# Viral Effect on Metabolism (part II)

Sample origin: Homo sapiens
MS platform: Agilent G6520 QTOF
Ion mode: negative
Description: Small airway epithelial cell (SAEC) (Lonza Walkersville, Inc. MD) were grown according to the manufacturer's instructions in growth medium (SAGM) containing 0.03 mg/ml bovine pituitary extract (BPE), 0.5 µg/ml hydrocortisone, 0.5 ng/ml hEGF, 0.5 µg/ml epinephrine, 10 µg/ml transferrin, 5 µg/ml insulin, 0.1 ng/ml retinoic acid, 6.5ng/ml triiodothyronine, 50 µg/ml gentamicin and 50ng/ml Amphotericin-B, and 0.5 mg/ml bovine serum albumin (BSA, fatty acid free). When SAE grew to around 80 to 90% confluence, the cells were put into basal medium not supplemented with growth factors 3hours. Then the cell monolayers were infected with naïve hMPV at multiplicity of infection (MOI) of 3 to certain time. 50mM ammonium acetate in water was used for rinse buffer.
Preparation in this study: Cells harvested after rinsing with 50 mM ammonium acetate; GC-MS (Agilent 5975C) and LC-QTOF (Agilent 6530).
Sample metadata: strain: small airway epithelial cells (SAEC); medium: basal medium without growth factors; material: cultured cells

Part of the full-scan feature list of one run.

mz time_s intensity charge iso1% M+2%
176.929 1102 1.2e3 - - -
255.024 1104 1.1e3 - - -
132.999 1105 1.3e3 - - -
624.407 1105 1.3e3 - - -
489.273 1108 1.8e3 - - -
188.939 1108 1.7e3 - - -
123.034 1108 1.2e3 - - -
192.070 1108 1.1e3 - - -
461.287 1110 1.9e3 - - -
583.344 1110 1.4e3 - - -
271.082 1111 1.2e3 - - -
157.123 1112 2.1e3 - - -
253.072 1112 1.4e3 - - -
233.923 1113 1.1e3 - - -
209.069 1115 1.7e3 - - -
253.067 1116 1.2e3 - - -
192.069 1116 1.1e3 - - -
383.999 1117 3.5e3 - - -
424.975 1117 3.4e3 - - -
440.949 1117 2.0e3 - - -
134.971 1117 1.2e3 - - -
365.231 1118 1.6e3 - - -
474.284 1119 1.1e3 - - -
463.020 1122 2.0e3 - - -
408.011 1123 2.1e3 1 21 -
197.040 1123 1.7e3 - - -
237.091 1123 1.2e3 - - -
541.947 1123 1.1e3 - - -
440.038 1124 3.5e3 - - -
158.925 1124 2.1e3 - - -
436.055 1124 1.8e3 - - -
660.074 1124 1.2e3 - - -
529.993 1124 1.1e3 - - -
485.961 1125 3.7e3 1 18 -
469.984 1125 3.5e3 - - -
853.049 1125 3.2e3 1 36 -
525.975 1125 1.9e3 - - -
875.030 1125 1.7e3 1 32 -
448.270 1125 1.7e3 - - -
891.006 1125 1.2e3 - - -
307.078 1125 1.2e3 - - -
198.955 1127 1.1e3 - - -
134.047 1128 1.8e3 - - -
450.312 1128 1.7e3 - - -
291.214 1129 1.2e3 - - -
565.323 1131 1.1e3 - - -
123.034 1132 1.2e3 - - -
249.024 1133 2.7e3 - - -
365.230 1133 1.8e3 - - -
391.253 1133 1.5e3 - - -
375.178 1135 1.4e3 - - -
312.987 1135 1.1e3 - - -
391.247 1136 1.4e3 - - -
375.182 1136 1.2e3 - - -
275.106 1137 1.4e3 - - -
188.941 1139 1.3e3 - - -
450.317 1140 1.8e3 - - -
364.237 1140 1.8e3 - - -
409.279 1142 1.4e3 - - -
489.271 1143 1.8e3 - - -
297.202 1143 1.6e3 - - -
176.981 1143 1.1e3 - - -
359.202 1143 1.1e3 - - -
180.992 1144 1.3e3 - - -
476.335 1145 3.3e3 - - -
262.072 1145 1.1e3 - - -
435.285 1146 3.1e3 - - -
475.298 1146 1.7e3 - - -
487.280 1146 1.6e3 - - -
188.939 1146 1.5e3 - - -
235.181 1147 1.3e3 - - -
463.291 1148 1.7e3 - - -
132.998 1148 1.4e3 - - -
271.026 1148 1.3e3 - - -
220.887 1149 1.4e3 - - -
196.995 1149 1.3e3 - - -
450.314 1153 2.1e3 - - -
191.018 1153 1.1e3 - - -
172.061 1154 2.0e3 - - -
143.107 1154 1.3e3 - - -
284.041 1155 1.5e3 - - -
196.060 1155 1.3e3 - - -
337.234 1155 1.1e3 - - -
216.051 1156 3.8e3 - - -
196.062 1156 1.3e3 - - -
227.201 1156 1.3e3 - - -
128.035 1156 1.2e3 - - -
254.014 1156 1.2e3 - - -
380.000 1157 3.0e3 - - -
364.024 1157 2.8e3 - - -
368.999 1159 2.1e3 - - -
406.246 1159 1.1e3 - - -
232.177 1159 1.1e3 - - -
360.970 1160 1.9e3 - - -
186.985 1160 1.1e3 - - -
489.276 1161 1.7e3 - - -
391.251 1161 1.4e3 - - -
591.335 1161 1.4e3 - - -
461.286 1162 1.7e3 - - -
376.944 1162 1.1e3 - - -
